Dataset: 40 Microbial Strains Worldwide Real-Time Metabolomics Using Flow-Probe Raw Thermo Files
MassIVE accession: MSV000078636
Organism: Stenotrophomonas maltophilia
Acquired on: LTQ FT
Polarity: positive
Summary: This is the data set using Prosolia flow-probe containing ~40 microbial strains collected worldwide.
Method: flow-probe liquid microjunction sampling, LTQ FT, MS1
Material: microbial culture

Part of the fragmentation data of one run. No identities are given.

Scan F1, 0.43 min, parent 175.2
strong (>30%): 59.7 115.9 157.0 158.0
medium (5-30%): 130.0 159.0
weak (<5%): 69.9 71.8 112.0 114.0 115.0 117.0 131.1 140.1

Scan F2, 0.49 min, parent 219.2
strong (>30%): 200.2 201.1
medium (5-30%): 129.1 176.1 191.0 202.0
weak (<5%): 177.1 210.5 218.9

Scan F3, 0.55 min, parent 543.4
strong (>30%): 363.2 381.2 483.4 524.2
medium (5-30%): 482.2 484.2 525.3 525.8 526.5 527.2 533.4 533.9 534.7
weak (<5%): 494.7 496.0 532.5

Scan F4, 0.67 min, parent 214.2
strong (>30%): 196.0 197.0
medium (5-30%): 185.0 185.9 195.1 198.0 200.0
weak (<5%): 205.6

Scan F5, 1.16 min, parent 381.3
strong (>30%): 321.0 351.3 352.2 362.1 363.2 372.2 372.8
medium (5-30%): 201.0 251.0 301.3 320.2 336.2 344.2 346.3 358.1 359.1 364.3 366.7 369.6 373.4
weak (<5%): 209.8

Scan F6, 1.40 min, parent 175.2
strong (>30%): 59.8 115.9 157.0 158.0
medium (5-30%): 130.0 159.1
weak (<5%): 69.9 111.9 114.0 117.0 131.0 139.9

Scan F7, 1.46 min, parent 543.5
strong (>30%): 363.2 381.2
medium (5-30%): 482.0 483.2 484.2 512.5 514.1 524.3 525.4 526.4 529.5 533.3
weak (<5%): 382.2 454.3 461.8 462.5 485.5 490.7

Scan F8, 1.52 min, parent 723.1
strong (>30%): 381.2 705.7
medium (5-30%): 620.1 662.9 704.4
weak (<5%): 665.2 678.3 693.4 703.8

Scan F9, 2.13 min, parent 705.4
strong (>30%): 543.2
medium (5-30%): 362.1 525.3 544.4 687.3
weak (<5%): 533.2

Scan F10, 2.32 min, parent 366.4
strong (>30%): 203.0 305.1 347.2
medium (5-30%): 185.0 204.2 306.2 348.2 349.1
weak (<5%): 205.0 275.2 335.3

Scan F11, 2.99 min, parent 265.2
strong (>30%): 219.1 247.1
medium (5-30%): 248.1
weak (<5%): 170.9 249.1 255.3 257.1

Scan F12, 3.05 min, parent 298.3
strong (>30%): 103.9 105.0 239.1
medium (5-30%): 136.0 237.0 238.0 280.1
weak (<5%): 106.0 281.2

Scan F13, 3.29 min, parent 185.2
strong (>30%): 86.0 166.9 168.0
medium (5-30%): 59.8 104.0 157.0

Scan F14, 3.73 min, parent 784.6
strong (>30%): 599.4
medium (5-30%): 496.3 600.5 677.4 695.4 766.5 767.5
weak (<5%): 468.4 678.2 748.5

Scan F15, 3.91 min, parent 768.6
strong (>30%): 583.4
medium (5-30%): 480.4 584.5 679.6
weak (<5%): 661.3 662.5

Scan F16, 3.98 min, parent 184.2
strong (>30%): 85.9 167.0
medium (5-30%): 104.0 124.9 143.0
weak (<5%): 59.9 157.0 166.0

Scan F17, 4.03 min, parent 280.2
strong (>30%): 104.0 221.0
medium (5-30%): 219.1 262.1
weak (<5%): 271.0

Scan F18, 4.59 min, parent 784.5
strong (>30%): 599.5
medium (5-30%): 496.3 600.3 766.5
weak (<5%): 695.5

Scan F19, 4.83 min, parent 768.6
strong (>30%): 583.5
medium (5-30%): 440.3 480.3 584.5
weak (<5%): 661.5 679.3 738.3

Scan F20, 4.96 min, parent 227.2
strong (>30%): 169.0 209.1
medium (5-30%): 129.1 170.0 210.1
weak (<5%): 143.2

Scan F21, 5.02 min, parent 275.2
strong (>30%): 156.0 157.0 158.1
medium (5-30%): 245.6 254.9 257.2 258.3

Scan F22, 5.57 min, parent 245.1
strong (>30%): 227.1
medium (5-30%): 143.0 155.0 185.0 226.1
weak (<5%): 129.1 236.2
